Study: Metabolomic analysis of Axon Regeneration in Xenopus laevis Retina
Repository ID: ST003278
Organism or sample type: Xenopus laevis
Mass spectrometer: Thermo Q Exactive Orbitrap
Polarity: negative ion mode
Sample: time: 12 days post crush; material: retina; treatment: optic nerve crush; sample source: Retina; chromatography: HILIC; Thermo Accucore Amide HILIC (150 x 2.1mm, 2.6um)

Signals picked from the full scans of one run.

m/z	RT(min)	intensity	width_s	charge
230.7660	1.13	1.1e5	9	-
107.9927	1.13	1.0e5	4	-
183.8476	1.13	1.0e5	6	-
128.9585	1.13	9.8e4	4	-
232.7636	1.13	9.3e4	9	-
255.7705	1.13	8.5e4	9	-
189.9309	1.13	7.6e4	8	-
129.9747	1.13	6.9e4	8	-
248.9604	1.13	6.7e4	6	-
234.7613	1.13	6.3e4	9	-
336.8590	1.13	5.2e4	8	-
142.8956	1.13	5.2e4	8	-
182.8960	1.13	4.5e4	8	-
235.9259	1.13	4.5e4	12	-
82.9528	1.13	4.1e4	6	-
102.9556	1.13	3.9e4	5	-
305.9633	1.13	3.3e4	10	-
248.8024	1.13	3.3e4	7	-
315.7342	1.13	3.0e4	9	-
188.9325	1.13	3.0e4	8	-
313.7364	1.13	2.9e4	9	-
258.9160	1.13	2.8e4	10	-
316.8011	1.13	2.8e4	7	-
180.8116	1.13	2.7e4	15	-
318.7982	1.13	2.5e4	7	-
171.8703	1.13	2.4e4	23	-
335.8621	1.13	2.2e4	8	-
236.7589	1.13	2.1e4	9	-
179.9020	1.13	2.0e4	8	-
170.8716	1.13	2.0e4	14	-
144.8939	1.13	1.9e4	10	-
193.8765	1.13	1.8e4	8	-
789.4686	1.13	1.8e4	13	-
309.9583	1.13	1.8e4	5	-
248.8870	1.13	1.7e4	7	-
118.0134	1.13	1.7e4	6	-
112.9864	1.13	1.6e4	8	-
217.8652	1.13	1.6e4	10	-
298.7407	1.13	1.6e4	5	-
259.7655	1.13	1.5e4	8	-
98.9056	1.13	1.5e4	8	-
306.7725	1.13	1.4e4	7	-
108.9344	1.13	1.4e4	7	-
296.7436	1.13	1.4e4	7	-
312.7311	1.13	1.3e4	7	-
114.9351	1.13	1.2e4	8	-
187.8603	1.18	3.6e5	8	-
193.8149	1.18	2.4e5	8	-
189.8574	1.18	2.2e5	9	-
214.8795	1.18	1.2e5	4	-
164.0039	1.18	1.0e5	7	-
165.8357	1.18	3.3e4	10	-
191.8545	1.18	3.1e4	12	-
87.7208	1.18	1.2e4	13	-
80.9735	1.20	1.9e5	5	-
198.8078	1.20	1.4e5	4	-
159.8685	1.20	1.4e5	6	-
316.7390	1.20	3.7e4	9	-
435.2404	1.20	1.7e4	14	-
195.8152	1.23	2.7e4	5	-
199.7970	1.25	1.3e4	8	-
199.7987	1.27	2.8e4	6	-
214.1345	1.29	3.9e5	4	1
136.8609	1.29	3.8e5	4	-
158.8458	1.29	3.8e5	4	-
158.9901	1.29	3.6e5	4	1
110.9746	1.29	3.5e5	4	-
209.8332	1.29	3.4e5	4	-
255.8220	1.29	3.4e5	4	-
159.8685	1.29	3.4e5	4	-
257.8191	1.29	3.3e5	4	-
186.1030	1.29	3.2e5	4	-
332.0908	1.29	2.9e5	4	1
139.0009	1.29	2.9e5	4	-
342.1194	1.29	2.9e5	4	1
362.2371	1.29	2.7e5	5	1
200.1187	1.29	2.4e5	4	1
222.8110	1.29	1.9e5	4	-
166.8323	1.29	1.9e5	4	-
82.9528	1.29	1.9e5	3	-
164.0039	1.29	1.9e5	3	-
135.9699	1.29	1.9e5	4	-
198.0401	1.29	1.9e5	4	-
388.2529	1.29	1.7e5	4	1
115.0025	1.29	1.6e5	4	-
190.9568	1.29	1.6e5	4	1
594.3222	1.29	1.6e5	4	1
190.9998	1.29	1.5e5	4	-
173.0843	1.29	1.5e5	4	-
498.2797	1.29	1.3e5	4	-
360.2215	1.29	1.3e5	4	1
309.1014	1.29	1.3e5	6	1
156.9955	1.29	1.2e5	4	-
259.8162	1.29	1.2e5	5	-
231.0707	1.29	1.2e5	4	-
247.8096	1.29	1.2e5	4	-
241.7575	1.29	1.2e5	6	-
434.2371	1.29	1.2e5	9	-
231.9313	1.29	1.1e5	4	-
126.9039	1.29	1.0e5	4	-
239.7601	1.29	1.0e5	4	-
159.8442	1.29	1.0e5	5	-
182.8737	1.29	9.4e4	5	-
312.1721	1.29	8.8e4	4	-
107.9926	1.29	8.7e4	4	-
484.2639	1.29	8.4e4	4	-
287.7465	1.29	8.2e4	6	-
84.9499	1.29	8.1e4	4	-
438.2433	1.29	7.9e4	4	-
224.9707	1.29	7.3e4	5	-
718.3483	1.29	7.2e4	4	1
138.0045	1.29	7.2e4	4	-
243.7550	1.29	7.2e4	6	-
256.0494	1.29	6.8e4	4	-
139.0060	1.29	6.7e4	4	-
211.0178	1.29	6.6e4	4	-
289.7437	1.29	6.6e4	4	-
203.8438	1.29	6.5e4	4	-
293.1794	1.29	6.4e4	4	-
226.9781	1.29	6.2e4	5	-
391.1890	1.29	6.2e4	4	-
212.0559	1.29	6.2e4	4	-
381.1602	1.29	6.1e4	5	-
190.9278	1.29	6.1e4	5	-
111.9779	1.29	6.1e4	4	-
260.1404	1.29	5.9e4	6	-
490.0716	1.29	5.9e4	5	-
390.2685	1.29	5.8e4	5	-
249.8080	1.29	5.7e4	6	-
386.0747	1.29	5.6e4	4	-
410.2371	1.29	5.6e4	4	1
264.1355	1.29	5.5e4	6	-
177.8440	1.29	5.4e4	4	-
179.8412	1.29	5.4e4	5	-
144.9908	1.29	5.4e4	4	-
211.8303	1.29	5.4e4	6	-
105.9592	1.29	5.3e4	4	-
228.8456	1.29	5.3e4	7	-
128.9584	1.29	5.1e4	5	-
161.8489	1.29	5.1e4	4	-
298.9429	1.29	4.9e4	4	-
207.0116	1.29	4.7e4	4	-
163.8461	1.29	4.7e4	5	-
408.2214	1.29	4.7e4	5	1
244.0283	1.29	4.5e4	9	-
236.0958	1.29	4.5e4	6	-
230.8428	1.29	4.4e4	7	-
232.1089	1.29	4.4e4	6	-
160.0065	1.29	4.3e4	4	-
298.1563	1.29	4.0e4	4	-
321.1027	1.29	3.7e4	6	-
307.9610	1.29	3.6e4	6	-
328.1280	1.29	3.4e4	7	-
245.9472	1.29	3.3e4	7	-
296.9897	1.29	3.3e4	4	-
386.2372	1.29	3.3e4	4	-
284.0711	1.29	3.2e4	5	-
380.0756	1.29	3.2e4	6	-
185.0270	1.29	3.2e4	4	-
300.0967	1.29	3.1e4	7	-
87.7169	1.29	3.1e4	5	-
405.3594	1.29	3.1e4	4	-
622.3058	1.29	3.1e4	5	-
125.8718	1.29	2.9e4	6	-
204.7909	1.29	2.8e4	7	-
217.0419	1.29	2.8e4	5	-
180.9723	1.29	2.8e4	6	-
323.9136	1.29	2.7e4	5	-
258.9847	1.29	2.7e4	8	-
512.2952	1.29	2.6e4	9	-
789.4448	1.29	2.5e4	6	-
206.7887	1.29	2.5e4	7	-
250.1114	1.29	2.5e4	4	-
275.8452	1.29	2.4e4	4	-
470.2484	1.29	2.2e4	10	-
141.8669	1.29	2.2e4	3	-
819.5184	1.29	1.8e4	9	-
562.2693	1.29	1.8e4	9	-
251.0957	1.29	1.7e4	6	-
87.7152	1.29	1.6e4	4	-
79.9557	1.29	1.6e4	5	-
277.1842	1.29	1.6e4	14	-
436.2526	1.29	1.6e4	12	-
379.0415	1.29	1.5e4	8	-
208.9864	1.29	1.5e4	5	-
87.7186	1.29	1.5e4	5	-
162.9019	1.29	1.5e4	6	-
87.7182	1.29	1.4e4	5	-
334.2060	1.29	1.4e4	6	-
258.0450	1.29	1.3e4	6	-
253.8268	1.29	1.2e4	23	-
91.8757	1.29	1.2e4	29	-
198.0402	1.36	1.2e5	12	-
135.9699	1.36	6.1e4	4	-
138.8590	1.36	5.4e4	6	-
112.9821	1.37	1.2e4	5	-
171.8308	1.43	2.0e4	10	-
197.7787	1.43	1.5e4	8	-
220.0992	1.43	1.2e4	8	-
173.0083	1.44	1.3e4	9	-
